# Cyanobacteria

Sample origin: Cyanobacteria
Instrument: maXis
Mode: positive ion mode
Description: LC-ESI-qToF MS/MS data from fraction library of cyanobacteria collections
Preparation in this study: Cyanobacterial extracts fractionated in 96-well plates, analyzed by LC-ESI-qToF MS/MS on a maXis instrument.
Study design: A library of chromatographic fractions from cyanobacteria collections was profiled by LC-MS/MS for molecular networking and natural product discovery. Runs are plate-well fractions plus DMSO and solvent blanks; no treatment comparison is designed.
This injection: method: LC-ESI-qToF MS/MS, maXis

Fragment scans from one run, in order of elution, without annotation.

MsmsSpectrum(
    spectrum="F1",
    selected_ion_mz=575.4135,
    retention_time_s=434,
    mz=[109.0763,111.0789,149.1350,149.1666,157.0268,203.0055,204.1215,220.9447,223.1037,277.1809,281.1145,283.1571,288.0613,297.1822,383.2284,395.9565,471.2617,575.4103],
    i=[5.64,6.15,5.64,6.67,5.64,5.90,6.02,5.51,6.67,6.02,6.92,6.15,5.51,6.02,5.38,6.02,5.77,100.00]
)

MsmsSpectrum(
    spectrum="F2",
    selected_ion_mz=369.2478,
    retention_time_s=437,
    mz=[133.1006,139.0361,147.1143,161.1328,172.0478,237.1635,240.7632,245.7798,247.2447,259.2436,271.1205,289.2503,318.8042,340.2189,351.2408,367.2260,367.2806,369.2444],
    i=[16.35,31.15,14.24,17.89,11.54,11.54,11.93,11.73,11.54,14.04,12.69,24.24,14.04,11.54,14.62,26.92,29.23,100.00]
)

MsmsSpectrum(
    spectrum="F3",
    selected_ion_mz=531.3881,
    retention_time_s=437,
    mz=[137.0554,145.0652,149.0525,152.0170,157.9561,180.0730,191.0662,193.1269,287.2109,293.0351,310.0728,311.2621,368.8944,391.2106,393.9948,423.1455,437.2094,531.3869],
    i=[10.65,9.66,12.03,10.46,10.06,11.83,10.06,13.01,10.06,10.25,10.85,17.75,9.66,9.66,10.65,9.86,10.06,100.00]
)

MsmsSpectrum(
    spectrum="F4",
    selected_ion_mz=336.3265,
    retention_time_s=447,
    mz=[97.0607,121.1023,128.1080,142.1296,147.1197,189.1548,193.0965,221.2243,223.1247,226.2167,235.1348,235.2370,237.2217,254.2456,301.2926,319.2983,320.3068,336.3264],
    i=[10.35,12.02,12.94,15.34,16.27,10.17,12.02,11.46,11.09,12.20,11.83,14.05,11.65,14.60,16.46,100.00,21.81,58.98]
)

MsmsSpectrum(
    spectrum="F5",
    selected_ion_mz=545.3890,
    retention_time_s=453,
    mz=[110.9784,125.1481,233.1044,303.0787,315.1650,317.1787,318.1783,335.1898,336.1951,336.7147,337.1775,339.1917,466.1303,503.2867,542.3079,543.1890,543.2979,545.3843],
    i=[7.23,8.44,9.34,8.58,7.53,100.00,30.88,47.90,14.16,7.23,7.38,8.13,7.68,7.53,7.53,7.23,8.73,11.44]
)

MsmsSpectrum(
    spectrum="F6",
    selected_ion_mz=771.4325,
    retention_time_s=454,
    mz=[262.1693,317.1794,318.1831,319.1793,335.1899,336.1940,347.2077,355.2122,374.3088,385.2132,392.3116,421.2169,440.3211,471.1339,505.3248,533.3145,545.3893,546.3908],
    i=[9.68,100.00,28.08,12.26,95.31,41.60,12.74,10.32,10.32,9.84,16.46,11.45,13.87,10.32,9.84,11.13,44.68,20.00]
)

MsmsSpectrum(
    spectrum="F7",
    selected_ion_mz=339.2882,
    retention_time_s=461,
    mz=[107.0509,167.0409,172.9863,187.1528,193.0436,225.0882,239.0523,273.1858,293.1339,312.2602,313.2105,317.6822,318.1926,319.1724,320.2950,337.2299,337.2785,339.2849],
    i=[5.52,6.77,6.15,6.52,5.90,7.03,6.40,6.40,6.15,5.90,6.77,7.78,7.03,7.03,6.02,6.77,7.90,100.00]
)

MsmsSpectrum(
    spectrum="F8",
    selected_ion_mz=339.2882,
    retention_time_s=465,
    mz=[160.1123,162.9708,168.1051,184.1665,188.0383,202.1672,225.1450,226.0808,228.7671,249.0734,254.0199,255.2554,260.1599,286.1831,301.2071,335.1826,337.2675,339.2869],
    i=[5.71,5.44,7.89,6.26,5.44,5.31,5.85,5.58,6.26,5.99,5.44,6.81,5.71,5.71,6.40,6.12,26.93,100.00]
)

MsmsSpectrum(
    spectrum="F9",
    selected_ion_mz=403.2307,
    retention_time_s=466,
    mz=[121.0672,179.0782,182.0764,197.1416,233.1195,241.1984,250.1519,312.7386,317.1298,317.1792,323.1966,325.2690,332.8763,335.1855,373.2093,400.3211,401.3236,403.2278],
    i=[2.55,2.42,3.37,2.42,2.46,3.50,2.50,2.68,5.22,3.84,3.50,3.02,2.50,4.58,4.02,5.74,3.24,100.00]
)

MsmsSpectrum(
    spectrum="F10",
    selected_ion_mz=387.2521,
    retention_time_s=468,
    mz=[195.0990,217.1196,218.1267,221.1166,257.1607,258.1589,259.1623,269.1494,299.1626,300.1612,317.1737,341.1724,369.2412,370.2397,385.2405,385.2954,385.3201,387.2530],
    i=[11.88,37.55,16.28,9.95,11.31,100.00,20.14,10.41,96.58,21.61,12.33,12.56,14.48,9.73,9.73,9.61,14.71,64.79]
)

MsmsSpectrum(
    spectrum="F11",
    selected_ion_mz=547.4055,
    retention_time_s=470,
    mz=[157.1120,172.0819,213.0708,276.2045,293.1786,294.1853,295.1856,295.2337,311.1891,312.1953,314.2473,317.1790,329.1977,390.3219,467.2573,545.3782,545.4096,547.4056],
    i=[8.14,10.02,8.61,8.45,59.77,31.15,10.33,7.35,100.00,8.92,7.67,7.35,47.09,7.98,8.45,21.13,25.83,29.10]
)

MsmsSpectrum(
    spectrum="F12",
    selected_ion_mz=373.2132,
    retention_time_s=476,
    mz=[148.1207,173.0829,199.0968,204.1926,215.1811,243.1965,248.2445,249.1013,263.1149,278.1257,294.1841,296.1023,308.2597,322.3389,331.1786,334.1469,371.2483,373.2106],
    i=[5.22,5.67,4.99,5.55,5.22,5.67,5.22,5.22,5.22,5.10,4.99,5.22,4.99,6.12,5.44,5.22,11.57,100.00]
)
